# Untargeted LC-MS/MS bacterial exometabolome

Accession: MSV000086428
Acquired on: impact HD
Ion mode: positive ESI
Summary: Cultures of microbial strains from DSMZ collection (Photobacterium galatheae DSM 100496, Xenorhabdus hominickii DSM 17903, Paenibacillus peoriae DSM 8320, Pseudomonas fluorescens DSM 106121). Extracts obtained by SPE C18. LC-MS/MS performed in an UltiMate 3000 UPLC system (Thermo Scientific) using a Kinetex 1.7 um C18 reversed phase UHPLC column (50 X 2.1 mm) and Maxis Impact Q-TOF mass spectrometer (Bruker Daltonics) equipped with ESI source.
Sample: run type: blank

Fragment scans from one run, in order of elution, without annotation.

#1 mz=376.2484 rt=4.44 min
         m/z    Rel. Int.
=========================
     84.0333          237
     98.9299          352
    119.0462          265
    123.0417          293
    134.9615          276
    149.0231          335
    175.0440          234
    208.1181          667
    209.1025         2458
    210.1099          317
    218.1043          359
    219.1074          286
    273.1168          230
    274.9567          432
    275.1578          977
    276.1561          492
    292.1838         4475
    293.1713         1705
    302.1718         3010
    303.1785          562
    376.2487        10000

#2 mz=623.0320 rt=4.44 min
         m/z    Rel. Int.
=========================
    289.9256          497
    331.9391         1029
    351.9477          822
    353.9429          453
    393.9584         1787
    413.9678         1270
    415.9633         1304
    455.9825         1142
    457.9763          441
    475.9863         1692
    477.9815         2986
    540.0032         8665
    541.0048          912
    558.0139         3203
    623.0320        10000

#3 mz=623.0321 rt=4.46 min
         m/z    Rel. Int.
=========================
    331.9404          760
    351.9492          734
    353.9436          465
    393.9581         1609
    413.9668         1559
    415.9619          929
    455.9792         1905
    457.9782          611
    475.9882         1750
    477.9824         3260
    478.9861          465
    540.0037         9954
    541.0042          690
    558.0137         3484
    623.0317        10000

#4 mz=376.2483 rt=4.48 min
         m/z    Rel. Int.
=========================
     98.9323          469
    134.9626          629
    209.1017         2002
    210.1054          559
    218.1032          509
    219.0893          345
    275.1609          454
    292.1509          484
    292.1837         2037
    292.9673          729
    293.1668         1024
    294.9364          330
    302.1711         2871
    358.2357          439
    376.2484        10000

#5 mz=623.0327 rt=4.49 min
         m/z    Rel. Int.
=========================
    289.9260          435
    291.9189          379
    331.9410          763
    351.9459          588
    393.9613         1470
    413.9688         1147
    415.9629          943
    455.9803          982
    457.9729          409
    475.9876         1842
    477.9846         3031
    478.9860          455
    540.0028         7922
    541.0048          908
    558.0132         2629
    559.0167          514
    623.0322        10000

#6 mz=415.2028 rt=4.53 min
         m/z    Rel. Int.
=========================
     83.0028          370
     91.0085          662
    103.0095          357
    104.0172          370
    107.0414         1677
    117.0291          568
    119.0446        10000
    120.0478         1846
    133.0268          851
    135.0433         1686
    136.0459          594
    175.0008          783
    176.0325          370
    214.9959          331
    262.9631          293
    292.9640          340

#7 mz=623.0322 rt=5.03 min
         m/z    Rel. Int.
=========================
    289.9262          420
    331.9391          909
    351.9450          850
    393.9592         1526
    395.9570          385
    413.9664         1257
    415.9622         1110
    455.9787         1449
    457.9751          452
    475.9889         1616
    477.9824         2959
    540.0032         8228
    541.0068          882
    558.0143         2391
    623.0330        10000

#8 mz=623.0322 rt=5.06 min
         m/z    Rel. Int.
=========================
    291.9229          446
    331.9379         1159
    351.9452          739
    353.9443          631
    373.9524          446
    393.9614         1902
    413.9673         1149
    415.9627         1245
    455.9795         1890
    457.9786          922
    475.9869         1668
    477.9850         3645
    478.9802          476
    540.0035         8773
    541.0037         1040
    558.0139         3111
    623.0328        10000

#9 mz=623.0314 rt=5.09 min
         m/z    Rel. Int.
=========================
    289.9244          460
    331.9395          688
    351.9465          699
    393.9607         1540
    413.9683          830
    415.9645         1199
    455.9805         1322
    457.9795          466
    475.9874         1877
    477.9835         3084
    540.0030         7678
    541.0055          767
    558.0128         2937
    623.0309        10000

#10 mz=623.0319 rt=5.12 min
         m/z    Rel. Int.
=========================
    289.9237          627
    331.9391          974
    351.9464          496
    373.9537          502
    393.9619         1801
    413.9705         1266
    415.9627          951
    455.9816         1493
    457.9760          633
    475.9860         2076
    477.9850         3142
    540.0025         9866
    541.0060          877
    558.0131         3370
    623.0328        10000

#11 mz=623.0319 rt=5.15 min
         m/z    Rel. Int.
=========================
    289.9261          437
    331.9369          608
    351.9467          692
    353.9417          780
    393.9611         1565
    413.9668          860
    415.9617          888
    455.9814         1384
    457.9717          423
    475.9879         1921
    477.9829         2772
    540.0029         8406
    541.0044         1124
    558.0139         2660
    623.0320        10000

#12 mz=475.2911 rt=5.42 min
         m/z    Rel. Int.
=========================
    104.9508          742
    147.0804          622
    160.9838          366
    162.0198          573
    228.9598          764
    230.9763          425
    251.0256        10000
    252.0283         1080
    307.0934         8574
    308.0953         2035
    325.0979          376
    363.1599         6157
    364.1650         2455
    365.1613          420
    419.2288         1113

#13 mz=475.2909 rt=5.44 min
         m/z    Rel. Int.
=========================
    148.9837          262
    175.0059          462
    251.0246         7812
    252.0283         1356
    253.0315          262
    269.0358          297
    307.0929        10000
    308.0979         1492
    309.1072          266
    363.1621         7041
    364.1639         2092
    419.2274          755
    473.3377          455

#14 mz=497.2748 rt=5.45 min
         m/z    Rel. Int.
=========================
    104.9492         1237
    176.0336          621
    186.9666          953
    309.1017          476
    353.0709          476
    385.1519          404
    441.2125         3469
    442.2122         1055
    443.2160          657
    497.2740        10000

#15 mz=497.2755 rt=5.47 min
         m/z    Rel. Int.
=========================
    104.9492          594
    128.9162          374
    133.9830          285
    179.0816          269
    186.9675          753
    309.1046          362
    385.1521          395
    437.2003          313
    441.2112         2003
    442.2115          831
    495.2451          334
    497.2753        10000

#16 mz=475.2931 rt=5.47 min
         m/z    Rel. Int.
=========================
    104.9488          524
    147.0816          595
    174.9851          253
    251.0254         9619
    252.0323          642
    271.1834          223
    307.0927        10000
    308.0974         1984
    325.1097          409
    363.1610         9912
    364.1638         1943
    365.1693          240
    419.2298          524
    473.3396         5474

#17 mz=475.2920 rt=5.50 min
         m/z    Rel. Int.
=========================
    104.9481          314
    147.0846          204
    174.9852          201
    186.9689          234
    228.9589          391
    251.0256        10000
    252.0284         1467
    269.0380          300
    307.0938         9741
    308.0983         2069
    315.1565          208
    363.1601         9009
    364.1631         2791
    365.1641          283
    419.2285          836
    473.3411         1510

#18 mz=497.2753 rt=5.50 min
         m/z    Rel. Int.
=========================
     80.8976          206
    104.9500          353
    110.0310          203
    132.9518          364
    176.0369          192
    248.9932          212
    257.0221          234
    364.1645          231
    441.2108         2063
    442.2070          229
    497.2761        10000

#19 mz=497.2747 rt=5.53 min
         m/z    Rel. Int.
=========================
    104.9487          189
    162.0169           71
    235.0287           84
    308.0901           77
    365.1692          138
    385.1444          192
    386.1422          103
    441.2094         2534
    442.2099          585
    443.2154          100
    459.2213          133
    497.2750        10000

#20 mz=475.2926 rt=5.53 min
         m/z    Rel. Int.
=========================
    147.0825          379
    251.0257         9009
    252.0286         1153
    269.0361          213
    307.0933        10000
    308.0961         1956
    309.1002          210
    363.1607         8867
    364.1647         1976
    365.1649          209
    419.2273          674
    420.2322          235
    473.3397          263

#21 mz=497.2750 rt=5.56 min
         m/z    Rel. Int.
=========================
    104.9481          178
    186.9679          149
    268.9770          130
    309.1013          139
    337.0894           80
    346.9414           97
    365.1714          107
    385.1466          191
    386.1493          137
    441.2098         2465
    442.2146          714
    497.2746        10000

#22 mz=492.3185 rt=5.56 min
         m/z    Rel. Int.
=========================
    104.9491          784
    128.9146          333
    147.0852          259
    186.9679          522
    221.0887          266
    251.0266         2472
    252.0336          388
    307.0933         4980
    308.0967         1136
    343.2066          329
    363.1601        10000
    364.1611         2542
    365.1681          507
    419.2286         1829
    420.2326         1044
    441.2110         1984
    475.2901          418
    476.3102          300

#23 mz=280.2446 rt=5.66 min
         m/z    Rel. Int.
=========================
     81.0256         4775
     95.0405        10000
     97.0314         6450
    105.0294         5288
    117.0340         6191
    137.0570         4902
    145.0659         4324

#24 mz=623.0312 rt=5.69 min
         m/z    Rel. Int.
=========================
    125.9540          473
    245.9143          380
    331.9384          608
    351.9490          650
    373.9546          377
    393.9612         1635
    413.9686          792
    415.9646         1415
    455.9807         1470
    457.9767          402
    475.9898         1788
    477.9830         3598
    540.0026         8050
    541.0085          933
    558.0129         3035
    620.4446          360
    623.0322        10000

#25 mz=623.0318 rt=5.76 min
         m/z    Rel. Int.
=========================
    331.9380          927
    351.9445          689
    393.9591         1944
    395.9567          553
    413.9676         1124
    415.9617         1299
    455.9799         1267
    475.9890         1703
    477.9839         3042
    540.0041         9308
    541.0030          770
    558.0150         3131
    623.0316        10000

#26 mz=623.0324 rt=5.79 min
         m/z    Rel. Int.
=========================
    228.9606          413
    289.9272          442
    331.9386          964
    351.9451          411
    393.9608         1130
    413.9659          964
    415.9617          904
    455.9806         1313
    457.9760          443
    475.9904         1510
    477.9846         3022
    540.0024         8607
    541.0014          709
    558.0119         2662
    623.0308        10000

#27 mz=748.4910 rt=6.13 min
         m/z    Rel. Int.
=========================
    120.9268          529
    124.9001          262
    163.9780          370
    167.9491          761
    185.9595          407
    268.9722          248
    301.1931          310
    339.2774          256
    346.7758          238
    427.2117          416
    480.2477          251
    492.2359          826
    575.4973         1366
    576.5020          505
    577.5187          402
    589.5208          556
    590.5269          335
    604.5391          354
    611.5007          667
    705.4475          348
    709.4797          445
    748.4902        10000

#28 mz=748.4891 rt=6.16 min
         m/z    Rel. Int.
=========================
     97.0587          243
    163.9768         1096
    167.9471          448
    185.9637          296
    194.9749          403
    301.1947          266
    311.2407          250
    365.1295          314
    427.2067          214
    437.1819          303
    480.2415          248
    492.2424          637
    575.5043         1074
    576.5031          423
    589.5246          539
    590.5249          332
    605.5496          232
    611.4997          821
    612.5090          291
    709.4763          573
    745.5031          303
    748.4914        10000

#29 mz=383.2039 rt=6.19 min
         m/z    Rel. Int.
=========================
    134.9643          511
    155.0339          496
    184.8598         1782
    185.8587          609
    301.1947        10000
    302.1972         1587
    381.2150          519

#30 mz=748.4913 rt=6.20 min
         m/z    Rel. Int.
=========================
    120.9260          454
    124.8972          291
    145.9630          271
    163.9763         1669
    167.9480          679
    181.9855          235
    185.9585          363
    194.9751          370
    301.1956          711
    346.7750          296
    427.2133          483
    437.1935          224
    480.2327          476
    492.2433          323
    575.4963         1355
    577.5135          282
    589.5168          544
    590.5211          377
    611.4985          668
    705.4489          341
    709.4860          648
    748.4910        10000

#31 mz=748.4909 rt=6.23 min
         m/z    Rel. Int.
=========================
    120.9257          264
    163.9760         1349
    167.9485          652
    194.9753          894
    301.1965          262
    365.1220          266
    415.2105          465
    427.2108          626
    428.2144          289
    480.2475          395
    492.2375          849
    575.4977         1014
    576.5068          388
    577.5198          287
    589.5172          795
    604.5401          320
    605.5488          307
    611.4990          761
    705.4559          320
    709.4784          553
    746.5279          251
    748.4888        10000

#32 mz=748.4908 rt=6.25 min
         m/z    Rel. Int.
=========================
    120.9262          516
    135.0767          288
    163.9763         1129
    167.9471          547
    184.8617          237
    185.9615          541
    194.9729          352
    265.2328          237
    301.1959          320
    313.1925          252
    415.2106          223
    427.2147          659
    492.2393          961
    575.5027          721
    576.5021          445
    589.5170          942
    604.5373          233
    611.5009          781
    705.4406          350
    706.4468          225
    709.4776          613
    748.4904        10000

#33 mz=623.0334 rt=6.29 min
         m/z    Rel. Int.
=========================
    125.9525          477
    228.9582          418
    245.9131          351
    289.9214          582
    290.9115          544
    291.9200          407
    331.9402          470
    351.9464          688
    353.9483          379
    393.9599         1753
    411.9707          392
    413.9694          763
    415.9648         1048
    455.9799         1582
    457.9762          414
    475.9862         1789
    477.9849         2553
    478.9723          366
    540.0035         8178
    541.0029          778
    558.0140         2916
    623.0325        10000

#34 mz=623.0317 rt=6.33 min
         m/z    Rel. Int.
=========================
    184.8586          373
    329.9406          377
    331.9386          921
    351.9447          438
    373.9501          393
    393.9629         1321
    413.9669          641
    415.9611          947
    455.9831         1402
    456.9825          523
    457.9754          838
    475.9854         1485
    477.9843         2872
    478.9860          508
    540.0032         7476
    540.9990         1038
    558.0109         2565
    559.0107          554
    623.0341        10000

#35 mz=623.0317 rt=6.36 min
         m/z    Rel. Int.
=========================
    228.9566          454
    289.9256         1236
    290.9099          635
    291.9212          871
    331.9370          951
    351.9445          697
    352.9348          452
    353.9394          544
    373.9548          529
    393.9625         1717
    395.9576          549
    413.9665          921
    415.9612         1152
    455.9800         1080
    475.9855         2011
    477.9840         3756
    478.9902          492
    540.0032         9553
    541.0042         1005
    558.0148         3241
    559.0147          464
    623.0305        10000

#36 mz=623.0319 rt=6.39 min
         m/z    Rel. Int.
=========================
    184.8583         1311
    228.9622          695
    289.9270          523
    291.9175          561
    331.9399         1131
    351.9463          798
    373.9530          418
    393.9598         1000
    395.9601          540
    413.9699          803
    415.9656          955
    455.9839         1392
    457.9751          476
    475.9908         1487
    477.9835         2583
    540.0015         8436
    541.0057         1171
    558.0154         2680
    623.0320        10000

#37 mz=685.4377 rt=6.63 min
         m/z    Rel. Int.
=========================
     85.0542          136
    123.0033          140
    184.8618          388
    228.9638          140
    268.9827          133
    271.0964          182
    284.7984          179
    346.7725          427
    369.1863          122
    387.1873          117
    519.2554          762
    520.2631          471
    549.4899          438
    683.4574          119
    685.4377        10000

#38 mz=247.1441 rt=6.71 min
         m/z    Rel. Int.
=========================
    104.9502          596
    107.9242          529
    124.0478        10000
    125.0535          946
    148.0520         2273
    165.0812         1036
    184.8608         2898
    185.8580          596

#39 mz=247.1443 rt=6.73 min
         m/z    Rel. Int.
=========================
     83.0131          625
    107.0164          916
    124.0475        10000
    125.0474          545
    148.0514         2020
    165.0844          800
    184.8611         2072

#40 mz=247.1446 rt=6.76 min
         m/z    Rel. Int.
=========================
    104.9475          594
    107.0175          575
    107.9256          477
    124.0471        10000
    148.0518         2390
    162.9665          470
    184.8604         1606
    185.8588          562

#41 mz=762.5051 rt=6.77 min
         m/z    Rel. Int.
=========================
    163.9765          241
    167.9483          859
    184.8605          233
    185.9624          292
    198.9468         1305
    209.0503          278
    301.1935          233
    327.2139          305
    437.1954          223
    441.2307          631
    463.2106          260
    478.2348          236
    480.2414          692
    506.2586          631
    507.2598          358
    519.2635          289
    575.4938          385
    577.5191          307
    685.4371          406
    759.5164          220
    760.4930         1135
    762.5063        10000

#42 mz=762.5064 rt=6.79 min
         m/z    Rel. Int.
=========================
    104.9487          233
    163.9748          465
    167.9486         1301
    184.8612          237
    185.9605          822
    198.9465          408
    216.9581          370
    301.1923          399
    413.1964          226
    415.2080          491
    441.2330          938
    480.2353          536
    506.2587          435
    507.2485          354
    519.2601          439
    577.5202          264
    603.5329          385
    625.5171          249
    685.4332          404
    759.5549          230
    760.4905          940
    762.5060        10000

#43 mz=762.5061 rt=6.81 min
         m/z    Rel. Int.
=========================
    163.9790          188
    167.9498          441
    184.8587          320
    185.9609         1160
    198.9467          476
    301.1971          338
    327.2119          443
    346.7683          276
    415.2119          348
    416.2236          225
    441.2296          494
    480.2392          503
    506.2572          473
    519.2569          173
    603.5379          414
    625.5112          201
    685.4402          395
    719.4547          206
    759.5668          193
    759.6028          200
    760.4871         1433
    762.5054        10000

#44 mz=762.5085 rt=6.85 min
         m/z    Rel. Int.
=========================
    102.0845          299
    120.9281          187
    163.9767          335
    167.9481          875
    185.9603          523
    301.1935          566
    327.2108          356
    413.2069          210
    415.2170          361
    441.2320          536
    480.2460          517
    484.2664          424
    506.2558          686
    507.2599          237
    519.2584          247
    520.2545          187
    603.5362          497
    625.5152          200
    685.4326          514
    719.4737          275
    760.4929         1302
    762.5054        10000

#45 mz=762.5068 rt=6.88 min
         m/z    Rel. Int.
=========================
    120.9273          251
    124.8973          165
    163.9742          247
    167.9501          610
    185.9601          544
    198.9468          188
    301.1938          370
    327.2137          369
    328.2157          225
    415.2125          464
    441.2316          551
    480.2411          370
    506.2550          642
    507.2597          157
    577.5153          180
    603.5352          381
    625.5256          232
    685.4323          304
    719.4623          326
    720.4682          204
    760.4882         1020
    762.5056        10000

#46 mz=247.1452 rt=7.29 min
         m/z    Rel. Int.
=========================
     80.8992          716
     83.0143          621
     84.0140          431
    104.9458          709
    107.0171          944
    124.0471        10000
    125.0503          703
    148.0515         1976
    149.0535          583
    165.0811         1526
    184.8598         1432
    185.8616          507

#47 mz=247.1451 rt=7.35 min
         m/z    Rel. Int.
=========================
    104.9504         1261
    107.0179          659
    107.9266          355
    124.0473        10000
    125.0449          512
    148.0531         1713
    163.0049          507
    165.0815          958
    166.9771          881
    184.8597          501

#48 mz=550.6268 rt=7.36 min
         m/z    Rel. Int.
=========================
    102.9704          143
    104.9497          280
    162.0137          170
    181.0547          209
    184.8592         1163
    205.0547          163
    221.0937          189
    224.8618          152
    233.0085          156
    235.1101          174
    245.1310          154
    263.1803          159
    266.8760          187
    284.7955          178
    295.1348          224
    298.3303          211
    307.0965          200
    329.2307          150
    346.7768          522
    489.3136          167
    547.4040          196
    550.6253        10000

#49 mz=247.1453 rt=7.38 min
         m/z    Rel. Int.
=========================
     82.8956          535
    104.9502         1923
    107.0176         1116
    107.9252          519
    124.0485        10000
    148.0536         2318
    166.9736          930
    184.8565         1179

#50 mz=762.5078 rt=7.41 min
         m/z    Rel. Int.
=========================
    100.0671          364
    102.0854          196
    132.9474          204
    163.9756          341
    167.9470          757
    184.8572          265
    185.9626          510
    301.1991          368
    327.2175          524
    415.2152          604
    441.2286          690
    463.2134          196
    480.2472          226
    506.2565          703
    507.2541          199
    519.2515          269
    603.5297          274
    685.4381         1162
    686.4529          190
    719.4534          237
    760.4899          775
    762.5045        10000

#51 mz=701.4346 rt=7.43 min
         m/z    Rel. Int.
=========================
    132.9497          598
    175.0047          489
    184.8599         1415
    233.0925          437
    329.1440          425
    339.1257          443
    459.1978          552
    519.2709          609
    520.2624          403
    553.4531          805
    563.4968          518
    564.5065          408
    616.5991          494
    698.4824          512
    698.9845          632
    699.4141          840
    699.5583         1265
    699.6179          788
    701.4351        10000

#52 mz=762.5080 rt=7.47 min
         m/z    Rel. Int.
=========================
    100.0680          324
    102.0833          567
    163.9758          441
    167.9490          771
    185.9609          407
    186.9655          270
    299.1862          209
    301.1974          477
    327.2125          401
    415.2151          326
    441.2329          583
    442.2385          206
    480.2415          264
    484.2838          198
    506.2603          421
    519.2578          385
    603.5341          200
    625.5216          175
    685.4398         1490
    719.4623          336
    760.4911          781
    762.5083        10000

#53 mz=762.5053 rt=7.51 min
         m/z    Rel. Int.
=========================
    102.0832          337
    163.9744          330
    167.9471          751
    184.8597          183
    185.9627          402
    301.1968          199
    327.2135          452
    413.1953          290
    415.2184          418
    441.2303          592
    463.2102          249
    478.2215          240
    506.2580          757
    507.2530          199
    519.2561          293
    625.5234          285
    685.4379         1245
    686.4407          295
    719.4597          356
    723.4921          267
    760.4901         1213
    762.5038        10000

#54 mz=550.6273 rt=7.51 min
         m/z    Rel. Int.
=========================
     80.8984          158
    104.9498          366
    122.9986          160
    146.9702          158
    165.0219          185
    175.0101          190
    184.8597          644
    186.9670          324
    193.0539          227
    195.0706          178
    209.0523          255
    263.1760          164
    267.1010          176
    291.1065          222
    298.3255          192
    307.1368          222
    343.2006          167
    345.1442          197
    386.9716          183
    469.2560          167
    491.2931          174
    550.6270        10000

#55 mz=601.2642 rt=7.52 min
         m/z    Rel. Int.
=========================
     80.9006          284
    102.9677          232
    175.0029          395
    184.8583          576
    186.9684          621
    239.0777          264
    244.9334          232
    268.9785          253
    329.1434          323
    337.9524          250
    363.2352          257
    366.8208          284
    419.1843          232
    436.9612          236
    519.2573        10000
    520.2601         2568
    521.2619          603
    539.3146          232
    599.3102          430
    599.3559          624
    599.4876          399
    599.5410          454

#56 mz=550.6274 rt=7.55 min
         m/z    Rel. Int.
=========================
    104.9484          261
    124.9839          239
    162.0156          172
    175.0072          204
    177.0587          204
    181.0529          148
    184.8586          548
    187.9720          146
    189.0184          183
    193.0540          154
    205.0647          154
    237.0875          163
    251.1109          144
    263.1050          191
    266.8689          144
    277.0555          152
    298.3344          200
    315.1723          165
    337.0897          170
    497.2732          152
    547.3352          189
    550.6261        10000

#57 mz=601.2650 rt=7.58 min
         m/z    Rel. Int.
=========================
    104.9497          896
    122.9999          455
    138.0317          276
    175.0044          515
    184.8607          987
    186.9673          293
    189.0217          286
    197.0517          330
    217.0522          239
    235.1071          283
    237.1240          229
    284.7952          293
    337.0876          374
    341.1719          236
    379.1619          222
    519.2590        10000
    520.2588         3013
    521.2812          259
    599.3556          239
    599.4672          280
    599.5122          529

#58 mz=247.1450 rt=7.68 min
         m/z    Rel. Int.
=========================
    107.0154          465
    124.0477        10000
    125.0487          762
    148.0528         1880
    165.0815         1002
    184.8596          710
    189.0878          614

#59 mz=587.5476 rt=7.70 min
         m/z    Rel. Int.
=========================
    104.9494          119
    123.0410           80
    137.0215          109
    162.0185           84
    176.0370           67
    181.0535           63
    184.8588          167
    186.9676           61
    221.0889           93
    242.8282           59
    259.1031           74
    281.1170           90
    355.9108           63
    365.1408           58
    519.2571          419
    527.3620           60
    566.9105           64
    585.2829           71
    585.4536           62
    585.4937           76
    585.5213          103
    587.5472        10000

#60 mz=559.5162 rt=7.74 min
         m/z    Rel. Int.
=========================
    104.9493          523
    107.9233          442
    123.0022          778
    123.0797          288
    137.0186          349
    162.0173          296
    176.0343          458
    184.8598          458
    186.9632          490
    195.0748          284
    197.0521          345
    253.1219          413
    255.0928          280
    313.1498          276
    519.2584          880
    556.4919          361
    557.2970          320
    557.4044          292
    559.5176        10000

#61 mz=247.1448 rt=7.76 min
         m/z    Rel. Int.
=========================
     65.9789          545
     80.8970          703
     83.0109          516
    104.9485         1340
    124.0472        10000
    125.0515          667
    148.0511         1362
    165.0821          703
    166.9768          631
    189.0873          681

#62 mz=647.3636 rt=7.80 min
         m/z    Rel. Int.
=========================
    165.0572          222
    166.9754          170
    184.8593          372
    186.9655          387
    246.9330          170
    254.9602          182
    260.8732          185
    295.0915          175
    329.1453          270
    337.0885          360
    337.1456          161
    347.2416          170
    563.3629          251
    587.5436          236
    608.4194         1650
    609.4227          567
    645.4601          372
    645.5326          375
    647.3644        10000

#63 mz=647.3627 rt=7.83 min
         m/z    Rel. Int.
=========================
    123.0023          260
    132.9480          207
    160.9859          228
    175.0025          216
    184.8580          262
    186.9701          271
    228.9604          250
    271.0804          204
    337.0919          487
    519.2478          193
    529.4496          239
    585.5240          184
    587.5520          324
    588.5463          379
    608.4193         2117
    609.4201          568
    644.5184          188
    645.3464          221
    645.3845          218
    645.4662          273
    645.5463          485
    647.3619        10000
